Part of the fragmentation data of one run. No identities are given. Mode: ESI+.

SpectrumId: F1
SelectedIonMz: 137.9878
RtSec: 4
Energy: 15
data:
  - [123.0033, 100]
  - [100.9597, 46]
  - [98.9627, 38]
  - [97.9845, 43]
  - [96.9625, 62]

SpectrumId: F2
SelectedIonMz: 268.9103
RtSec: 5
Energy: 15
data:
  - [211.0627, 50]
  - [198.9320, 55]
  - [182.8732, 41]
  - [167.9198, 36]
  - [164.9277, 50]
  - [156.8658, 39]
  - [150.9090, 47]
  - [148.9233, 100]
  - [146.9168, 55]
  - [116.0573, 42]

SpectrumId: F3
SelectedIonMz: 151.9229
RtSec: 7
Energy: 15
data:
  - [126.9607, 55]
  - [109.0739, 66]
  - [85.8780, 66]
  - [72.9375, 100]

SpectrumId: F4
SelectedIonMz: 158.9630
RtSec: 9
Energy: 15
data:
  - [117.9344, 80]
  - [113.9620, 57]
  - [72.9374, 100]

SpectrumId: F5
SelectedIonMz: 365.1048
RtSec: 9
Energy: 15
data:
  - [313.6726, 53]
  - [307.9190, 40]
  - [306.0792, 52]
  - [279.8613, 50]
  - [268.8320, 74]
  - [251.0020, 57]
  - [231.8656, 43]
  - [215.1279, 47]
  - [203.0529, 100]
  - [191.9263, 41]

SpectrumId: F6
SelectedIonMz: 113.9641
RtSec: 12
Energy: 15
data:
  - [50.7482, 100]

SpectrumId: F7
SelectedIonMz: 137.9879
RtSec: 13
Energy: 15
data:
  - [123.9844, 100]
  - [96.9621, 90]
  - [96.9587, 19]

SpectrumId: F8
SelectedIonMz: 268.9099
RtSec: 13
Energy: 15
data:
  - [210.8783, 59]
  - [155.8580, 100]
  - [151.9125, 42]
  - [149.9099, 57]
  - [141.9222, 62]
  - [138.0249, 58]
  - [132.9021, 51]
  - [130.9109, 40]
  - [124.8970, 52]
  - [87.9705, 70]

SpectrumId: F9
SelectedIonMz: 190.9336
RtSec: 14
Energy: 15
data:
  - [168.9233, 21]
  - [150.9127, 31]
  - [147.0795, 100]
  - [142.9632, 52]
  - [135.0579, 30]
  - [135.0416, 38]
  - [133.0973, 41]
  - [132.9036, 24]
  - [107.0509, 21]
  - [96.9628, 92]

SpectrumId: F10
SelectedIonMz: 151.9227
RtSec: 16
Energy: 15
data:
  - [149.1251, 52]
  - [113.9622, 100]
  - [111.9666, 32]
  - [95.0227, 36]
  - [72.9368, 94]

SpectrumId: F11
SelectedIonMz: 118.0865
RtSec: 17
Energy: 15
data:
  - [118.0886, 100]
  - [94.2929, 88]

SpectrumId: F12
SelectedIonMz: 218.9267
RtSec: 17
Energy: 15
data:
  - [158.9281, 57]
  - [134.9203, 57]
  - [132.9011, 64]
  - [130.9304, 77]
  - [128.0607, 65]
  - [115.0566, 100]
  - [114.9573, 98]
  - [93.0690, 75]
  - [65.9189, 81]
  - [61.8950, 51]

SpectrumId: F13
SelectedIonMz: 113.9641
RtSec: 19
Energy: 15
data:
  - [99.3072, 46]
  - [84.7272, 100]
  - [81.4897, 78]
  - [63.1802, 34]

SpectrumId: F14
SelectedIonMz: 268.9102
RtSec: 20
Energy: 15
data:
  - [229.8603, 79]
  - [218.9103, 100]
  - [210.8825, 74]
  - [198.9256, 51]
  - [192.8703, 57]
  - [152.1142, 81]
  - [149.9091, 66]
  - [143.0815, 45]
  - [99.0484, 49]
  - [85.0950, 60]

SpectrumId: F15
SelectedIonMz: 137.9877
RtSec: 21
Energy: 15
data:
  - [98.9645, 29]
  - [65.2613, 100]
  - [55.9355, 47]
  - [55.9333, 41]

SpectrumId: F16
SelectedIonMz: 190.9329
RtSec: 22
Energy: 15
data:
  - [189.0517, 26]
  - [150.9125, 89]
  - [134.8920, 35]
  - [132.9555, 32]
  - [132.9057, 100]
  - [129.0725, 34]
  - [113.9624, 26]
  - [70.9597, 32]

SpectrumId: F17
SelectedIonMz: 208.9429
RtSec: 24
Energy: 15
data:
  - [168.9229, 29]
  - [167.9185, 80]
  - [153.1974, 26]
  - [150.9127, 100]
  - [149.9048, 26]
  - [138.9663, 28]
  - [132.9011, 74]
  - [97.9358, 28]
  - [94.9571, 25]
  - [76.0654, 30]

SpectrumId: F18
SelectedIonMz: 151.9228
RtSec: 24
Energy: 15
data:
  - [110.0599, 100]
  - [92.0236, 34]
  - [72.9375, 88]
  - [67.9352, 59]

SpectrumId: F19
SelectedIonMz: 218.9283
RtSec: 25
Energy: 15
data:
  - [217.0901, 58]
  - [202.0775, 81]
  - [136.9237, 55]
  - [134.9231, 31]
  - [130.9254, 100]
  - [119.9651, 53]
  - [118.9201, 45]
  - [110.0160, 50]
  - [100.8682, 44]
  - [88.8847, 24]

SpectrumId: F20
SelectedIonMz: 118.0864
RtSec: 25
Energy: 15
data:
  - [84.9608, 100]

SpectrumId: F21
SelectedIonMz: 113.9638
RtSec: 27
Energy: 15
data:
  - [105.7929, 100]

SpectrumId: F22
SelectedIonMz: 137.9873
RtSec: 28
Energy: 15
data:
  - [109.0381, 68]
  - [97.9813, 46]
  - [96.9628, 100]

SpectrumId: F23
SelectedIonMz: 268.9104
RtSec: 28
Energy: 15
data:
  - [254.9214, 38]
  - [226.8958, 43]
  - [210.8822, 100]
  - [182.9326, 43]
  - [180.9216, 42]
  - [178.9453, 53]
  - [156.8893, 45]
  - [155.0847, 73]
  - [152.9190, 47]
  - [151.9228, 53]

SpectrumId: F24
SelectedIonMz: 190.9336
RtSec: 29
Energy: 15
data:
  - [161.1330, 13]
  - [135.0448, 20]
  - [132.9071, 19]
  - [116.0455, 25]
  - [107.0504, 100]
  - [105.0711, 23]
  - [101.1202, 17]
  - [81.9599, 20]
  - [71.9540, 16]
  - [70.9468, 17]

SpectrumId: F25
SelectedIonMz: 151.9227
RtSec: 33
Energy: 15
data:
  - [148.9583, 97]
  - [116.9297, 56]
  - [113.9647, 94]
  - [84.0119, 44]
  - [78.8876, 44]
  - [68.9827, 59]
  - [65.0386, 100]

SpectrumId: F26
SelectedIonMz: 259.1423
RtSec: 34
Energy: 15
data:
  - [183.9636, 19]
  - [182.9634, 73]
  - [178.9552, 20]
  - [154.9677, 42]
  - [153.9839, 20]
  - [138.9717, 17]
  - [126.9741, 15]
  - [108.9629, 100]
  - [84.9614, 18]
  - [82.9830, 37]

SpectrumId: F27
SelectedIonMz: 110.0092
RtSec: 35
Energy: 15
data:
  - [110.0117, 100]
  - [55.9035, 33]

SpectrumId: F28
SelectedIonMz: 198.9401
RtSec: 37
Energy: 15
data:
  - [182.9622, 31]
  - [154.9685, 20]
  - [138.9735, 21]
  - [127.9750, 18]
  - [126.9714, 16]
  - [109.9634, 25]
  - [108.9630, 100]
  - [98.9790, 29]
  - [82.9821, 28]
  - [80.9676, 38]

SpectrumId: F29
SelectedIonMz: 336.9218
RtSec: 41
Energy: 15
data:
  - [332.2366, 36]
  - [277.9269, 34]
  - [212.8518, 88]
  - [212.8433, 100]
  - [201.9333, 61]
  - [196.8741, 49]
  - [196.8693, 33]
  - [165.0875, 32]
  - [114.8932, 100]
  - [112.8957, 61]

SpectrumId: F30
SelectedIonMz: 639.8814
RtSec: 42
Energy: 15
data:
  - [417.8016, 12]
  - [292.7911, 19]
  - [214.8514, 12]
  - [212.8524, 43]
  - [212.8405, 32]
  - [201.9337, 100]
  - [198.8763, 14]
  - [196.8780, 25]
  - [114.8940, 50]
  - [112.8963, 61]

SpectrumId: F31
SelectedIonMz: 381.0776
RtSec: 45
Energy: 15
data:
  - [381.0816, 100]
  - [288.8314, 33]
  - [284.8360, 35]
  - [278.0847, 43]
  - [274.9414, 33]
  - [241.1159, 31]
  - [215.0129, 32]
  - [202.8909, 70]
  - [166.0844, 50]
  - [139.0519, 57]

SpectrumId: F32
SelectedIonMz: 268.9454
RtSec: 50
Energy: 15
data:
  - [225.0860, 25]
  - [208.2007, 30]
  - [163.0670, 22]
  - [156.0774, 28]
  - [138.0532, 20]
  - [136.0654, 21]
  - [123.0554, 100]
  - [110.0705, 60]
  - [97.0144, 20]
  - [95.0615, 66]

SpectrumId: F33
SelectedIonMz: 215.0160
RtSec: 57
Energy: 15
data:
  - [169.1332, 100]
  - [163.8591, 51]
  - [152.0734, 67]
  - [114.0920, 50]
  - [112.1149, 89]
  - [100.0779, 60]
  - [99.0430, 51]
  - [95.0617, 66]
  - [64.0678, 80]
  - [59.9277, 64]

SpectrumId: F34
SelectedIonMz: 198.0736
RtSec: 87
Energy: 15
data:
  - [139.1028, 77]
  - [136.0370, 76]
  - [135.0929, 94]
  - [110.0611, 65]
  - [106.0681, 68]
  - [100.0778, 100]
  - [95.0590, 70]
  - [94.0267, 79]
  - [87.0443, 74]
  - [84.0796, 92]

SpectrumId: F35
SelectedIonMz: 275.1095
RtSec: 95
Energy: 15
data:
  - [275.1122, 100]
  - [258.1316, 30]
  - [233.1652, 39]
  - [230.1366, 36]
  - [201.0486, 53]
  - [188.0702, 36]
  - [160.0807, 30]
  - [128.0640, 39]
  - [107.0488, 59]
  - [85.0290, 54]

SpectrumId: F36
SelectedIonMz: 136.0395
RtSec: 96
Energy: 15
data:
  - [123.0680, 37]
  - [122.0350, 35]
  - [119.0252, 52]
  - [108.0510, 32]
  - [107.0750, 38]
  - [107.0495, 40]
  - [96.0667, 62]
  - [95.0611, 100]
  - [92.0522, 65]
  - [78.0331, 43]

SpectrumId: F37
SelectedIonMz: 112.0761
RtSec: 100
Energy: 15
data:
  - [96.0824, 100]

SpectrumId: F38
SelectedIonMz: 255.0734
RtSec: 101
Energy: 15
data:
  - [211.1183, 8]
  - [210.1126, 12]
  - [208.1088, 11]
  - [192.1017, 18]
  - [164.1064, 9]
  - [164.0704, 21]
  - [163.0613, 7]
  - [127.0598, 11]
  - [126.0555, 100]
  - [125.0472, 6]

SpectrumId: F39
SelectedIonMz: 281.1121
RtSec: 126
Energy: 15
data:
  - [199.9999, 56]
  - [180.1040, 49]
  - [178.1366, 46]
  - [176.1071, 82]
  - [148.1098, 100]
  - [138.0211, 61]
  - [136.0745, 57]
  - [135.0922, 65]
  - [130.0653, 90]
  - [86.0954, 45]

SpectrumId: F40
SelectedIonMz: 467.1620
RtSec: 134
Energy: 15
data:
  - [467.1626, 33]
  - [393.1474, 4]
  - [356.1014, 4]
  - [306.1107, 15]
  - [305.1106, 100]
  - [295.1636, 4]
  - [293.1657, 4]
  - [293.1335, 4]
  - [261.1210, 22]
  - [84.0807, 3]

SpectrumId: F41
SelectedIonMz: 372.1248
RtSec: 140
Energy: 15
data:
  - [357.1167, 26]
  - [243.0873, 100]
  - [238.0882, 27]
  - [205.0989, 39]
  - [198.1145, 39]
  - [172.0859, 58]
  - [160.0794, 26]
  - [151.0857, 27]
  - [135.0444, 29]
  - [77.0417, 29]

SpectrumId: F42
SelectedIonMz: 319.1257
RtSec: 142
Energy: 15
data:
  - [258.1109, 54]
  - [206.1177, 50]
  - [188.0554, 57]
  - [169.0741, 54]
  - [158.0638, 55]
  - [146.0996, 52]
  - [107.0492, 83]
  - [103.0539, 100]
  - [84.0797, 53]
  - [58.9913, 54]

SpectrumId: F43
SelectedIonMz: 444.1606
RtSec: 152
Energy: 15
data:
  - [444.1606, 10]
  - [272.0601, 11]
  - [271.0600, 100]
  - [270.1112, 11]
  - [269.1724, 8]
  - [269.1362, 6]
  - [267.1548, 16]
  - [264.0902, 10]
  - [234.1480, 6]
  - [183.1538, 6]

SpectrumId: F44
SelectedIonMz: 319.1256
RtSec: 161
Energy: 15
data:
  - [259.1442, 61]
  - [234.1166, 100]
  - [226.0984, 58]
  - [217.1314, 83]
  - [195.0887, 63]
  - [175.0973, 91]
  - [167.0941, 60]
  - [95.0181, 71]
  - [85.0295, 66]
  - [79.0548, 73]

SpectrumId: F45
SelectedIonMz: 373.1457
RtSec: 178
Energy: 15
data:
  - [373.1465, 12]
  - [248.1082, 3]
  - [199.0200, 8]
  - [198.1178, 12]
  - [197.1149, 100]
  - [186.0918, 3]
  - [179.0924, 7]

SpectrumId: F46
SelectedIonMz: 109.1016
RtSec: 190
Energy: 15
data:
  - [109.1030, 100]
  - [77.0397, 91]
  - [66.0435, 62]

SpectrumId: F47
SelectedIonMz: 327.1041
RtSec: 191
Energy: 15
data:
  - [281.1606, 50]
  - [217.1357, 44]
  - [213.1038, 46]
  - [169.0989, 42]
  - [163.0874, 100]
  - [159.0831, 73]
  - [155.9700, 43]
  - [141.9957, 55]
  - [135.0830, 79]
  - [82.0661, 69]

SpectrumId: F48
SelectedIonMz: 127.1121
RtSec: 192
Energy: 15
data:
  - [115.0541, 100]
  - [89.0211, 35]

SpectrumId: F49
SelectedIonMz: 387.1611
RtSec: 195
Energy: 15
data:
  - [387.1667, 87]
  - [371.3267, 100]
  - [309.1068, 66]
  - [272.0482, 59]
  - [226.1249, 75]
  - [225.1102, 66]
  - [201.0543, 91]
  - [186.0651, 67]
  - [93.0706, 58]
  - [91.0543, 61]

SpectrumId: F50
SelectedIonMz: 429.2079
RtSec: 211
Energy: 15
data:
  - [429.2087, 5]
  - [254.1808, 13]
  - [253.1773, 100]

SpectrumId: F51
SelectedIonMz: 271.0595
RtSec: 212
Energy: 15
data:
  - [271.0574, 98]
  - [253.0564, 57]
  - [176.0269, 56]
  - [168.0797, 98]
  - [167.0714, 76]
  - [154.0674, 72]
  - [151.1134, 67]
  - [134.8928, 56]
  - [91.0555, 100]
  - [79.0570, 58]

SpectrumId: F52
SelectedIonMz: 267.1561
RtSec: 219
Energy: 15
data:
  - [209.0514, 49]
  - [209.0440, 49]
  - [181.8729, 78]
  - [179.0868, 62]
  - [165.0284, 63]
  - [164.0272, 78]
  - [154.0740, 65]
  - [153.0234, 100]
  - [145.1567, 57]
  - [105.0692, 56]

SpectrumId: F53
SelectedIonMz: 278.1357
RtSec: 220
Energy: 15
data:
  - [220.9166, 39]
  - [215.1386, 37]
  - [206.0813, 46]
  - [202.9077, 44]
  - [201.0450, 100]
  - [150.9848, 48]
  - [134.0949, 35]
  - [128.0633, 39]
  - [109.0629, 41]
  - [106.0664, 34]

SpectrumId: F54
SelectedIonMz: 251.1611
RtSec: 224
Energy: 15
data:
  - [237.1283, 80]
  - [236.1177, 45]
  - [224.1187, 51]
  - [223.1222, 92]
  - [208.0978, 34]
  - [207.0913, 59]
  - [193.0729, 31]
  - [180.0805, 34]
  - [177.9960, 100]
  - [119.0340, 30]

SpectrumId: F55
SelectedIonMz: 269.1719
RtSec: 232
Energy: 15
data:
  - [269.1737, 90]
  - [253.0492, 18]
  - [215.0713, 51]
  - [197.0571, 20]
  - [169.0654, 21]
  - [153.0180, 100]
  - [141.0714, 17]
  - [137.0606, 23]
  - [123.0440, 20]
  - [103.0554, 41]

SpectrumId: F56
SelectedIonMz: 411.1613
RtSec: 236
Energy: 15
data:
  - [411.1589, 100]
  - [368.9950, 13]
  - [327.0186, 13]
  - [325.9919, 12]
  - [325.0055, 11]
  - [307.9771, 22]
  - [237.1095, 18]
  - [234.1566, 14]
  - [231.0984, 13]
  - [105.0701, 11]

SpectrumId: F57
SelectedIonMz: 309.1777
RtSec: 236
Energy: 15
data:
  - [309.1788, 100]
  - [293.1744, 69]
  - [245.1151, 73]
  - [206.0824, 73]
  - [180.0040, 76]
  - [179.0768, 76]
  - [148.0768, 71]
  - [145.1052, 77]
  - [142.0803, 95]
  - [121.0657, 67]

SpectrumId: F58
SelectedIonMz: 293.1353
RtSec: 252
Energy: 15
data:
  - [293.1349, 100]
  - [275.1264, 8]
  - [255.1357, 10]
  - [204.0775, 9]
  - [194.1182, 10]
  - [181.0715, 9]
  - [177.1053, 8]
  - [153.0541, 8]
  - [141.0720, 8]
  - [130.0802, 9]

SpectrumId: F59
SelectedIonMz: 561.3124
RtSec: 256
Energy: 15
data:
  - [379.1406, 6]
  - [328.1026, 5]
  - [306.1425, 8]
  - [306.0754, 9]
  - [300.0587, 6]
  - [293.1572, 16]
  - [292.1512, 100]
  - [223.0701, 7]
  - [200.1107, 5]
  - [198.1277, 6]

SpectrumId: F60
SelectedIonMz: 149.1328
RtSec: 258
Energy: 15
data:
  - [132.0485, 100]
  - [117.1026, 83]
  - [108.0674, 71]
  - [105.0678, 95]
  - [98.0158, 80]
  - [93.0475, 80]
  - [92.0551, 73]
  - [85.9492, 68]
  - [66.0203, 51]

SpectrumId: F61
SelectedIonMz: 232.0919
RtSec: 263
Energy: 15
data:
  - [146.0620, 7]
  - [131.0846, 5]
  - [129.0540, 20]
  - [128.0498, 100]
  - [102.0412, 4]
  - [101.0381, 8]
  - [91.0538, 4]

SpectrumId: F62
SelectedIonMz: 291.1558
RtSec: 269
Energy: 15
data:
  - [291.1544, 100]
  - [275.0829, 12]
  - [244.2991, 18]
  - [220.1363, 12]
  - [213.8545, 14]
  - [165.0856, 12]
  - [129.0679, 11]
  - [123.0792, 12]
  - [114.9740, 13]
  - [103.0556, 14]

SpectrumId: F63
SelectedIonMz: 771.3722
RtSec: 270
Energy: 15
data:
  - [398.1845, 18]
  - [397.1818, 100]

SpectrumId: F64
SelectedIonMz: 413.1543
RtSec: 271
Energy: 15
data:
  - [286.7924, 37]
  - [253.1425, 65]
  - [253.0843, 54]
  - [236.1079, 100]
  - [236.0511, 27]
  - [224.0620, 35]
  - [220.0785, 35]
  - [189.1119, 60]
  - [174.0896, 54]
  - [120.9707, 30]

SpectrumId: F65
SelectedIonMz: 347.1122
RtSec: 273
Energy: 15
data:
  - [333.0907, 43]
  - [308.0579, 46]
  - [303.1312, 39]
  - [291.9306, 41]
  - [271.0588, 100]
  - [270.0486, 45]
  - [220.0830, 79]
  - [185.0414, 38]
  - [180.1004, 41]
  - [144.0031, 36]

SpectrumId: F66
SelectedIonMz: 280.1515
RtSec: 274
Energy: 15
data:
  - [280.1509, 61]
  - [193.0540, 72]
  - [175.0570, 51]
  - [174.0969, 89]
  - [173.0570, 94]
  - [165.0688, 48]
  - [140.9986, 51]
  - [129.0701, 100]
  - [121.0619, 75]
  - [98.9723, 67]

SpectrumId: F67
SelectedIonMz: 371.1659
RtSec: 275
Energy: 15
data:
  - [371.1700, 100]
  - [253.1773, 45]
  - [235.0937, 35]
  - [209.1163, 56]
  - [202.0189, 48]
  - [199.1257, 40]
  - [195.1342, 51]
  - [162.9705, 42]
  - [119.0857, 54]
  - [58.9050, 37]

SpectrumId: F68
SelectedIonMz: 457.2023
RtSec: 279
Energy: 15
data:
  - [411.0395, 20]
  - [283.0583, 51]
  - [282.1740, 28]
  - [281.1716, 100]
  - [258.1857, 20]
  - [237.1063, 22]
  - [229.1103, 20]
  - [188.0797, 19]
  - [164.8755, 18]
  - [142.0073, 24]

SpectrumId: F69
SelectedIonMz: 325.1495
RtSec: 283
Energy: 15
data:
  - [248.1014, 6]
  - [247.1216, 8]
  - [221.1103, 8]
  - [221.1047, 8]
  - [220.1082, 100]
  - [207.8773, 5]
  - [202.1007, 7]
  - [168.0758, 14]
  - [138.0001, 6]
  - [133.9788, 8]

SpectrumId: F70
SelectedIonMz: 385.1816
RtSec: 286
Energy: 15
data:
  - [385.1782, 45]
  - [343.1195, 7]
  - [285.1055, 5]
  - [233.0825, 4]
  - [224.1384, 11]
  - [224.1301, 10]
  - [223.1293, 100]
  - [180.0465, 5]
  - [166.9352, 4]
  - [144.0477, 5]

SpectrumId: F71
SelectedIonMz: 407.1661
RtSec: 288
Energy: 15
data:
  - [407.1706, 15]
  - [321.0947, 3]
  - [232.1361, 4]
  - [231.1341, 100]
  - [212.1084, 4]

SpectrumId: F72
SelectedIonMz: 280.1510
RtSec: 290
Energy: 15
data:
  - [262.1431, 26]
  - [231.0234, 29]
  - [220.9172, 27]
  - [201.0479, 100]
  - [196.0485, 28]
  - [173.0488, 29]
  - [149.0033, 29]
  - [143.9828, 26]
  - [133.0769, 26]
  - [108.0465, 33]

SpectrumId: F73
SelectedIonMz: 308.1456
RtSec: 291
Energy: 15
data:
  - [308.1464, 100]
  - [291.1568, 10]
  - [264.1541, 8]
  - [261.1618, 10]
  - [251.1237, 39]
  - [249.1444, 13]
  - [245.0488, 8]
  - [209.8754, 22]
  - [207.9778, 8]
  - [176.1126, 8]

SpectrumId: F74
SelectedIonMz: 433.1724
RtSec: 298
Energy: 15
data:
  - [433.1726, 100]
  - [426.6541, 3]
  - [413.2694, 4]
  - [359.0863, 3]
  - [354.0723, 3]
  - [322.3524, 3]
  - [259.0563, 4]
  - [232.0724, 3]
  - [166.0106, 4]
  - [135.0094, 4]

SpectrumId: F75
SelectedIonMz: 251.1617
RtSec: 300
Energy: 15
data:
  - [251.1617, 100]
  - [199.0768, 18]
  - [158.0724, 15]
  - [155.0902, 17]
  - [146.0573, 17]
  - [131.0483, 24]
  - [129.0706, 24]
  - [124.9935, 20]
  - [91.0524, 18]
  - [84.0059, 14]

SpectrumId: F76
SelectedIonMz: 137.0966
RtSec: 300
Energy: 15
data:
  - [137.0945, 56]
  - [107.0857, 100]
  - [98.9829, 85]
  - [93.0715, 82]

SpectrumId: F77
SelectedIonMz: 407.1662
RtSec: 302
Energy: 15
data:
  - [407.1665, 24]
  - [391.1996, 7]
  - [349.2345, 5]
  - [236.1390, 5]
  - [232.1374, 9]
  - [232.0983, 11]
  - [231.1359, 100]
  - [231.0970, 7]
  - [186.0907, 13]
  - [148.8486, 6]

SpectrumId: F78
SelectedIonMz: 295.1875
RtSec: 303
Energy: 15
data:
  - [295.1841, 100]
  - [266.0752, 62]
  - [233.1492, 62]
  - [209.1000, 62]
  - [190.0891, 64]
  - [184.1259, 59]
  - [158.9265, 75]
  - [154.0781, 64]
  - [136.0604, 60]
  - [132.9021, 65]

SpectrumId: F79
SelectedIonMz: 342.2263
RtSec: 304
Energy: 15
data:
  - [254.1315, 62]
  - [225.1142, 82]
  - [223.1812, 88]
  - [210.0461, 64]
  - [202.1010, 89]
  - [189.0165, 80]
  - [179.0725, 100]
  - [135.0872, 70]
  - [126.0412, 72]
  - [119.0871, 74]

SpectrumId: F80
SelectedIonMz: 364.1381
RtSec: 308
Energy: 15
data:
  - [189.1101, 7]
  - [188.1071, 62]
  - [174.0868, 14]
  - [173.0844, 100]

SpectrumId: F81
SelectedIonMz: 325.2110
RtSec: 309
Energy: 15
data:
  - [254.1049, 24]
  - [226.8323, 26]
  - [220.1675, 30]
  - [216.0051, 27]
  - [209.8712, 100]
  - [169.0660, 30]
  - [155.0588, 30]
  - [141.0210, 27]
  - [132.9020, 26]
  - [92.0488, 44]

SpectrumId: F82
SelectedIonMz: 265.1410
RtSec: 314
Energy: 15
data:
  - [252.0908, 72]
  - [248.1282, 89]
  - [188.9625, 55]
  - [164.1090, 75]
  - [156.8903, 71]
  - [147.0454, 74]
  - [135.0810, 100]
  - [120.0812, 74]
  - [84.9611, 56]
  - [72.9366, 53]

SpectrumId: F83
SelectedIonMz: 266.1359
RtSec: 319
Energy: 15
data:
  - [221.0604, 72]
  - [195.0399, 75]
  - [165.0948, 78]
  - [152.0615, 72]
  - [144.9946, 70]
  - [128.0487, 100]
  - [105.0695, 69]
  - [97.0658, 74]
  - [96.9967, 73]
  - [79.0557, 69]

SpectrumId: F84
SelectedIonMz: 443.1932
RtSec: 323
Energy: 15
data:
  - [443.1939, 31]
  - [244.0909, 17]
  - [242.0788, 14]
  - [241.0744, 100]
  - [223.0637, 73]
  - [205.0541, 9]
  - [181.0533, 12]
  - [167.0374, 10]
  - [163.0432, 10]
  - [153.0230, 13]

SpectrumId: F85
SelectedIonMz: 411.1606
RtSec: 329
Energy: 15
data:
  - [411.1606, 73]
  - [327.2318, 59]
  - [251.1258, 94]
  - [249.1141, 61]
  - [249.1080, 100]
  - [210.8417, 65]
  - [203.0541, 60]
  - [159.0668, 59]
  - [129.0531, 80]
  - [126.0241, 58]

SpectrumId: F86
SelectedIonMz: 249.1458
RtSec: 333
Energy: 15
data:
  - [249.1440, 47]
  - [234.1381, 24]
  - [161.0578, 25]
  - [149.9086, 32]
  - [137.0693, 22]
  - [132.9044, 100]
  - [105.0699, 59]
  - [104.0519, 31]
  - [83.0158, 21]
  - [72.9372, 22]

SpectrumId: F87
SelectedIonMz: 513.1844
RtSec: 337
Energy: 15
data:
  - [178.0575, 9]
  - [177.0544, 100]
  - [149.0616, 7]
  - [146.0310, 5]
  - [145.0283, 75]
  - [117.0335, 30]
  - [89.0383, 6]

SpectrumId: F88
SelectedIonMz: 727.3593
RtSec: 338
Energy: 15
data:
  - [727.3594, 100]
  - [707.3888, 10]
  - [703.3486, 5]
  - [639.3506, 9]
  - [615.2863, 6]
  - [614.2870, 15]
  - [614.2722, 20]
  - [596.2702, 6]
  - [467.2130, 7]
  - [175.1104, 5]

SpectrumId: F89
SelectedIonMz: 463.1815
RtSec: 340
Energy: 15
data:
  - [463.1819, 100]
  - [448.1549, 1]
  - [447.1459, 1]
  - [412.1941, 1]
  - [358.1875, 1]
  - [347.2934, 1]
  - [347.0129, 1]
  - [287.1398, 1]
  - [287.1336, 1]
  - [170.9976, 1]

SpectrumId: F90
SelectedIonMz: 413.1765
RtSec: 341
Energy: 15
data:
  - [413.1792, 7]
  - [397.1810, 12]
  - [330.9713, 5]
  - [253.1459, 4]
  - [253.1389, 5]
  - [252.1301, 10]
  - [251.1250, 100]
  - [235.1316, 4]
  - [191.0925, 5]
  - [189.1121, 5]

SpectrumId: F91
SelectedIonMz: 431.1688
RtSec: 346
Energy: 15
data:
  - [431.1669, 100]
  - [312.0952, 48]
  - [301.9167, 52]
  - [298.0744, 72]
  - [271.1255, 50]
  - [254.0378, 43]
  - [215.8633, 47]
  - [195.0787, 67]
  - [163.1525, 55]
  - [69.0713, 58]

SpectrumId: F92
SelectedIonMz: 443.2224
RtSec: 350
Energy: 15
data:
  - [443.2199, 20]
  - [355.1432, 3]
  - [269.2001, 5]
  - [268.1950, 24]
  - [268.1505, 3]
  - [267.1920, 100]
  - [203.1803, 5]
  - [183.0724, 4]
  - [153.0539, 4]
  - [107.0855, 3]

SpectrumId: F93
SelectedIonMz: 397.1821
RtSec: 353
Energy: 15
data:
  - [397.1846, 100]
  - [289.2173, 44]
  - [247.0821, 37]
  - [235.0888, 30]
  - [224.0835, 43]
  - [167.0341, 26]
  - [156.9758, 29]
  - [133.1030, 33]
  - [117.0693, 23]
  - [105.0693, 28]

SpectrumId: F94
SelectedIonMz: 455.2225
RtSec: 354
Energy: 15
data:
  - [455.2220, 32]
  - [438.1815, 32]
  - [437.1754, 100]
  - [393.1847, 39]
  - [279.1562, 33]
  - [275.1232, 31]
  - [257.1115, 13]
  - [233.0689, 11]
  - [203.0531, 47]
  - [179.0696, 19]

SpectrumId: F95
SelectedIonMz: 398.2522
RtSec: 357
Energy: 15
data:
  - [398.2557, 100]
  - [398.2480, 79]
  - [237.1473, 19]
  - [224.1654, 18]
  - [177.1288, 17]
  - [159.1173, 18]
  - [133.1006, 23]
  - [105.0706, 25]
  - [91.0553, 27]
  - [81.0709, 15]

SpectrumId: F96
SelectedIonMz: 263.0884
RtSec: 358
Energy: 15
data:
  - [211.1249, 64]
  - [170.1020, 90]
  - [165.0240, 74]
  - [154.0912, 93]
  - [151.0408, 60]
  - [147.0785, 81]
  - [135.0798, 68]
  - [128.0608, 100]
  - [122.0712, 68]
  - [115.0583, 61]

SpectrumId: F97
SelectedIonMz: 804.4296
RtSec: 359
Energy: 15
data:
  - [801.0074, 61]
  - [787.3955, 59]
  - [772.2288, 100]
  - [770.5599, 62]
  - [710.5462, 61]
  - [702.5240, 78]
  - [689.9487, 77]
  - [663.5120, 63]
  - [649.5289, 64]
  - [84.0815, 76]

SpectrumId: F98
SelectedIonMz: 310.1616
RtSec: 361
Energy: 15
data:
  - [310.1609, 100]
  - [296.0322, 25]
  - [292.1558, 13]
  - [209.8751, 16]
  - [171.1183, 17]
  - [161.1331, 13]
  - [121.0867, 20]
  - [120.0809, 14]
  - [112.0758, 16]
  - [111.0598, 15]

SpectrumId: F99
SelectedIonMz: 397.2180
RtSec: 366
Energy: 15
data:
  - [397.2172, 69]
  - [295.1443, 24]
  - [239.1615, 34]
  - [222.1542, 26]
  - [221.1515, 100]
  - [197.1662, 20]
  - [175.1093, 20]
  - [147.1185, 28]
  - [125.0596, 28]
  - [109.1005, 73]

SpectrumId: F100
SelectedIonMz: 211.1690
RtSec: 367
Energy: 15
data:
  - [181.0656, 49]
  - [165.0698, 86]
  - [153.0690, 49]
  - [149.0726, 51]
  - [145.0893, 94]
  - [135.0273, 60]
  - [132.0688, 67]
  - [124.0733, 56]
  - [117.0558, 100]
  - [111.9550, 75]

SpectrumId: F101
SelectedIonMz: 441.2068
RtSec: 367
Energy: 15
data:
  - [340.1146, 82]
  - [279.1529, 63]
  - [244.0998, 69]
  - [196.0611, 78]
  - [190.0951, 94]
  - [178.0817, 100]
  - [159.0799, 80]
  - [145.0766, 84]
  - [132.0441, 63]
  - [93.0715, 92]

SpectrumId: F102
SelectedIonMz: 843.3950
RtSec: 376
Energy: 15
data:
  - [840.4017, 52]
  - [838.4283, 44]
  - [830.0033, 50]
  - [749.3949, 58]
  - [635.3208, 47]
  - [578.7214, 100]
  - [509.2610, 50]
  - [437.1775, 50]
  - [398.7177, 50]
  - [340.1612, 49]

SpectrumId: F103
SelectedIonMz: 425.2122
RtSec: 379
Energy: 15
data:
  - [425.2126, 55]
  - [266.1389, 14]
  - [245.1503, 13]
  - [245.1167, 4]
  - [204.0547, 4]
  - [203.0525, 100]
  - [179.0937, 32]
  - [151.0631, 8]
  - [150.0558, 23]
  - [136.0409, 3]

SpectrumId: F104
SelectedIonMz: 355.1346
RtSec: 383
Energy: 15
data:
  - [232.1388, 44]
  - [225.0576, 47]
  - [220.0712, 46]
  - [206.1538, 50]
  - [199.0210, 55]
  - [187.7854, 81]
  - [150.0587, 56]
  - [112.0497, 53]
  - [110.0322, 100]
  - [85.0294, 55]

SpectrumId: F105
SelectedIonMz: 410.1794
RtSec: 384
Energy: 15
data:
  - [394.1486, 4]
  - [249.1444, 7]
  - [235.1659, 5]
  - [234.1503, 38]
  - [233.1488, 5]
  - [219.1210, 32]
  - [218.1173, 100]
  - [191.0945, 5]
  - [191.0873, 8]
  - [190.0866, 43]

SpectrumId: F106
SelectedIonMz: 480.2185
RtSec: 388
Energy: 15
data:
  - [480.2180, 100]
  - [470.8278, 3]
  - [301.1404, 18]
  - [261.1494, 8]
  - [259.1296, 6]
  - [244.0791, 8]
  - [233.1551, 8]
  - [203.0529, 4]
  - [181.0872, 6]
  - [135.0800, 9]

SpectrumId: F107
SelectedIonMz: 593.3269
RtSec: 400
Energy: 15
data:
  - [593.3269, 100]
  - [567.4434, 1]
  - [383.2851, 1]
  - [332.0687, 1]
  - [318.8366, 3]
  - [299.1893, 2]
  - [242.1475, 1]
  - [207.1007, 1]
  - [168.0342, 3]
  - [136.9407, 3]

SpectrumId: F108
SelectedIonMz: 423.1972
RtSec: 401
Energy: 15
data:
  - [423.1978, 34]
  - [405.2577, 7]
  - [263.1616, 70]
  - [262.1493, 17]
  - [261.1462, 100]
  - [249.1823, 14]
  - [203.0504, 10]
  - [176.1064, 9]
  - [174.1186, 9]
  - [145.0995, 7]

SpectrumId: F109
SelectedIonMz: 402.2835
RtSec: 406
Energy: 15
data:
  - [402.2854, 100]
  - [318.1059, 45]
  - [293.1169, 29]
  - [243.1181, 44]
  - [235.0919, 30]
  - [163.1081, 27]
  - [157.0908, 32]
  - [135.0829, 47]
  - [104.0499, 29]
  - [67.0546, 33]

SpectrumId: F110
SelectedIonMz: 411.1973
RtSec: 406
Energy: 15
data:
  - [237.1123, 15]
  - [236.1101, 84]
  - [220.0791, 13]
  - [206.0636, 6]
  - [190.1172, 14]
  - [189.1147, 100]
  - [188.1070, 38]
  - [175.0956, 11]
  - [174.0913, 79]
  - [173.0841, 9]

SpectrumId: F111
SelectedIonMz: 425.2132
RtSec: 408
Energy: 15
data:
  - [425.2116, 47]
  - [352.1297, 3]
  - [310.3333, 4]
  - [264.1662, 22]
  - [263.1617, 100]
  - [173.0630, 3]
  - [121.0651, 6]

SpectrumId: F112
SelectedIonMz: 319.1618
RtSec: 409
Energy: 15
data:
  - [259.1662, 82]
  - [232.1704, 57]
  - [174.0912, 51]
  - [164.1083, 54]
  - [154.0669, 55]
  - [151.1180, 60]
  - [151.1101, 100]
  - [129.0678, 75]
  - [121.1293, 81]
  - [95.0888, 70]

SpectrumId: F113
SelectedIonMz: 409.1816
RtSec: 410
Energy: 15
data:
  - [393.2340, 33]
  - [331.0547, 99]
  - [240.9997, 38]
  - [234.0891, 33]
  - [232.1324, 83]
  - [218.1219, 31]
  - [217.1102, 35]
  - [214.0492, 35]
  - [205.1009, 33]
  - [204.1025, 100]

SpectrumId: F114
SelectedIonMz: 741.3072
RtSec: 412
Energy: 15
data:
  - [741.3114, 100]
  - [711.2864, 5]
  - [674.2962, 7]
  - [523.1294, 11]
  - [347.0940, 10]
  - [264.2715, 7]
  - [264.2649, 7]
  - [168.0669, 6]
  - [167.0378, 4]
  - [149.9471, 26]

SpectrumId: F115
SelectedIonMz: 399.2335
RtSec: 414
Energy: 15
data:
  - [399.2341, 100]
  - [175.9040, 1]

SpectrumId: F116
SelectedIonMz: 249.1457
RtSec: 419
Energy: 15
data:
  - [240.0246, 54]
  - [232.1318, 42]
  - [221.0700, 58]
  - [203.0853, 54]
  - [163.1113, 54]
  - [149.9088, 100]
  - [146.0256, 46]
  - [135.0835, 44]
  - [130.0288, 85]
  - [92.0519, 81]

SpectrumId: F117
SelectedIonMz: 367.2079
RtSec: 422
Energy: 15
data:
  - [300.0290, 44]
  - [266.1618, 42]
  - [242.1196, 39]
  - [208.1909, 41]
  - [183.0484, 37]
  - [172.1122, 46]
  - [146.1049, 50]
  - [129.0724, 47]
  - [119.0858, 100]
  - [105.0686, 47]

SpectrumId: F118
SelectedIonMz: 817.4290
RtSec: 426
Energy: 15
data:
  - [817.4400, 100]
  - [817.4180, 52]
  - [741.3539, 16]
  - [703.0267, 19]
  - [642.4095, 20]
  - [362.0360, 22]
  - [361.0401, 46]
  - [194.9998, 19]
  - [184.0755, 50]
  - [84.0802, 17]

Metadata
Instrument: Waters SYNAPT G2-S
